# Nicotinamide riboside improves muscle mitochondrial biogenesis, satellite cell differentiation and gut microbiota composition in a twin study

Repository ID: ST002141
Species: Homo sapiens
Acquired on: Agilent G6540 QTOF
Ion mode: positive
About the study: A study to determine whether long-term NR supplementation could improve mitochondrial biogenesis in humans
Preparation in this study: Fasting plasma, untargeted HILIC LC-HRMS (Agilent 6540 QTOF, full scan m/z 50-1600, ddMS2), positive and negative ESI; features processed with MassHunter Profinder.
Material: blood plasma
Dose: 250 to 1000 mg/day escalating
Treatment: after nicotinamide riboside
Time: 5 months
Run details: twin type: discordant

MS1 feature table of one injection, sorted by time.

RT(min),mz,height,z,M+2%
10.01,237.170,9.2e2,-,-
10.01,237.233,8.3e2,-,-
10.01,203.062,5.0e2,-,-
10.02,213.145,4.3e2,-,-
10.02,780.635,4.1e2,-,-
10.03,422.327,5.2e2,-,-
10.04,294.205,4.3e2,-,-
10.06,141.958,1.4e3,-,-
10.06,212.150,8.1e2,-,-
10.06,251.187,7.8e2,-,-
10.06,225.131,6.5e2,-,-
10.07,182.985,1.6e3,-,-
10.07,394.165,1.2e3,-,-
10.07,380.334,4.5e2,-,-
10.08,279.158,6.9e2,-,-
10.08,174.954,4.5e2,-,-
10.08,226.180,4.5e2,-,-
10.09,123.055,7.5e2,-,-
10.09,199.130,5.7e2,-,-
10.09,271.917,4.1e2,-,-
10.12,222.116,7.4e2,-,-
10.12,112.039,6.8e2,-,-
10.12,229.199,5.7e2,-,-
10.12,658.510,4.0e2,-,-
10.13,468.388,5.0e2,-,-
10.13,178.120,4.4e2,-,-
10.14,276.196,1.1e3,-,-
10.15,145.985,4.3e2,-,-
10.15,166.123,4.2e2,-,-
10.16,336.325,8.5e2,-,-
10.16,89.059,4.3e2,-,-
10.17,256.175,6.3e2,-,-
10.17,395.168,4.2e2,-,-
10.18,142.098,8.7e2,-,-
10.19,239.149,7.0e2,-,-
10.19,218.984,4.0e2,-,-
10.20,358.368,6.2e2,-,-
10.21,123.054,6.2e2,-,-
10.23,132.102,9.5e2,-,-
10.23,310.311,6.0e2,-,-
10.23,227.171,5.9e2,-,-
10.23,196.126,5.0e2,-,-
10.23,393.287,4.5e2,-,-
10.26,199.135,5.0e2,-,-
10.27,149.023,1.1e3,-,-
10.27,570.458,5.6e2,-,-
10.27,325.201,4.3e2,-,-
10.27,600.465,3.8e2,-,-
10.28,165.111,8.0e2,-,-
10.28,408.366,5.9e2,-,-
10.28,393.291,5.7e2,-,-
10.29,152.947,4.5e2,-,-
10.30,239.081,4.5e2,-,-
10.31,266.222,5.7e2,-,-
10.31,312.236,4.5e2,-,-
10.32,273.251,4.4e2,-,-
10.32,369.382,4.0e2,-,-
10.33,235.001,6.2e2,-,-
10.33,222.115,6.1e2,-,-
10.33,112.039,4.7e2,-,-
10.33,162.126,4.6e2,-,-
10.33,174.952,4.1e2,-,-
10.33,298.220,4.0e2,-,-
10.34,119.089,1.2e3,-,-
10.34,419.316,4.1e2,-,-
10.35,227.176,4.9e2,-,-
10.35,398.372,4.2e2,-,-
10.38,384.401,1.1e3,-,-
10.38,452.392,4.7e2,-,-
10.38,238.171,4.0e2,-,-
10.39,336.324,6.3e2,-,-
10.39,316.321,5.8e2,-,-
10.39,185.128,4.8e2,-,-
10.40,288.290,1.2e3,1,-
10.40,145.985,5.4e2,-,-
10.40,312.239,4.0e2,-,-
10.41,165.112,6.6e2,-,-
10.41,196.125,4.9e2,-,-
10.41,273.255,4.4e2,-,-
10.41,208.170,4.3e2,-,-
10.43,179.127,4.8e2,-,-
10.43,209.102,4.7e2,-,-
10.43,214.252,4.5e2,-,-
10.46,226.160,6.5e2,-,-
10.46,384.404,6.3e2,-,-
10.47,193.143,1.4e3,-,-
10.47,358.368,6.4e2,-,-
10.47,195.185,6.2e2,-,-
10.47,214.181,5.1e2,-,-
10.47,468.390,4.2e2,-,-
10.48,211.087,5.0e2,-,-
10.49,159.122,4.4e2,-,-
10.49,340.352,4.3e2,-,-
10.50,214.254,3.9e2,-,-
10.51,251.185,1.3e3,-,-
10.51,208.133,7.8e2,-,-
10.51,223.119,5.8e2,-,-
10.52,438.374,5.8e2,-,-
10.52,429.402,4.1e2,-,-
10.53,437.345,9.0e2,-,-
10.53,281.196,8.1e2,-,-
10.54,295.211,1.1e3,-,-
10.54,422.328,4.9e2,-,-
10.54,298.222,4.4e2,-,-
10.55,239.149,8.5e2,-,-
10.56,129.102,6.0e2,-,-
10.57,309.227,1.2e3,-,-
10.57,237.232,7.5e2,-,-
10.57,103.050,4.7e2,-,-
10.57,125.070,4.1e2,-,-
10.58,312.363,9.8e2,-,-
10.58,382.378,9.4e2,-,-
10.58,235.001,6.1e2,-,-
10.58,203.064,5.6e2,-,-
10.59,237.170,1.6e3,-,-
10.59,256.175,6.0e2,-,-
10.60,244.192,6.0e2,-,-
10.60,279.161,5.4e2,-,-
10.61,392.288,2.1e3,-,-
10.61,222.113,1.1e3,-,-
10.61,123.056,3.9e2,-,-
10.62,104.071,6.2e2,-,-
10.62,150.112,5.6e2,-,-
10.62,393.286,4.4e2,-,-
10.63,168.123,1.2e3,-,-
10.63,273.253,4.6e2,-,-
10.64,185.128,4.7e2,-,-
10.64,157.134,4.4e2,-,-
10.64,145.985,4.3e2,-,-
10.64,114.065,4.2e2,-,-
10.65,340.353,6.1e2,-,-
10.65,312.235,6.1e2,-,-
10.65,364.339,5.0e2,-,-
10.65,174.953,4.1e2,-,-
10.65,128.081,3.9e2,-,-
10.66,179.129,6.9e2,-,-
10.66,196.153,4.6e2,-,-
10.67,223.154,1.2e3,-,-
10.67,152.117,1.0e3,-,-
10.67,146.079,4.4e2,-,-
10.68,251.184,1.0e3,-,-
10.68,226.177,5.6e2,-,-
10.68,281.198,5.2e2,-,-
10.68,582.592,4.1e2,-,-
10.69,276.198,1.1e3,-,-
10.69,196.125,6.6e2,-,-
10.69,563.464,6.6e2,-,-
10.69,707.492,6.4e2,-,-
10.69,694.496,6.0e2,-,-
10.69,336.321,5.4e2,-,-
10.69,114.091,4.8e2,-,-
10.69,89.060,4.4e2,-,-
10.69,162.127,4.3e2,-,-
10.69,300.201,4.0e2,-,-
10.70,780.634,2.0e3,1,-
10.70,794.649,1.2e3,-,-
10.70,754.619,1.0e3,1,-
10.70,350.328,9.6e2,-,-
10.70,166.121,4.8e2,-,-
10.71,522.596,9.5e2,-,-
10.71,768.632,9.1e2,1,-
10.71,756.631,4.8e2,-,-
10.71,211.086,4.2e2,-,-
10.72,714.592,5.0e2,-,-
10.72,239.152,4.5e2,-,-
10.73,795.653,8.3e2,-,-
10.73,593.596,7.1e2,-,-
10.73,782.652,5.1e2,-,-
10.73,728.602,4.9e2,-,-
10.73,742.616,4.6e2,-,-
10.74,239.081,7.0e2,-,-
10.74,770.645,5.5e2,-,-
10.74,656.580,4.0e2,-,-
10.75,137.071,5.9e2,-,-
10.75,104.070,5.0e2,-,-
10.75,550.626,4.2e2,-,-
10.75,644.495,4.2e2,-,-
10.78,395.361,5.5e2,-,-
10.78,784.666,5.1e2,-,-
10.79,111.055,5.9e2,-,-
10.79,325.201,4.7e2,-,-
10.80,124.039,5.4e2,-,-
10.81,172.956,1.1e3,-,-
10.81,794.726,4.4e2,-,-
10.83,863.692,8.2e2,1,-
10.83,794.720,6.2e2,1,-
10.83,139.047,5.1e2,-,-
10.83,768.702,4.1e2,-,-
10.83,135.054,3.9e2,-,-
10.84,820.738,9.3e2,-,-
10.84,683.598,7.4e2,-,-
10.84,394.163,5.3e2,-,-
10.84,780.709,4.9e2,-,-
10.84,766.692,4.3e2,-,-
10.85,672.526,6.0e2,-,-
10.85,214.178,5.9e2,-,-
10.85,808.740,5.5e2,-,-
10.85,872.770,4.4e2,-,-
10.86,277.197,6.4e2,-,-
10.86,684.605,5.6e2,-,-
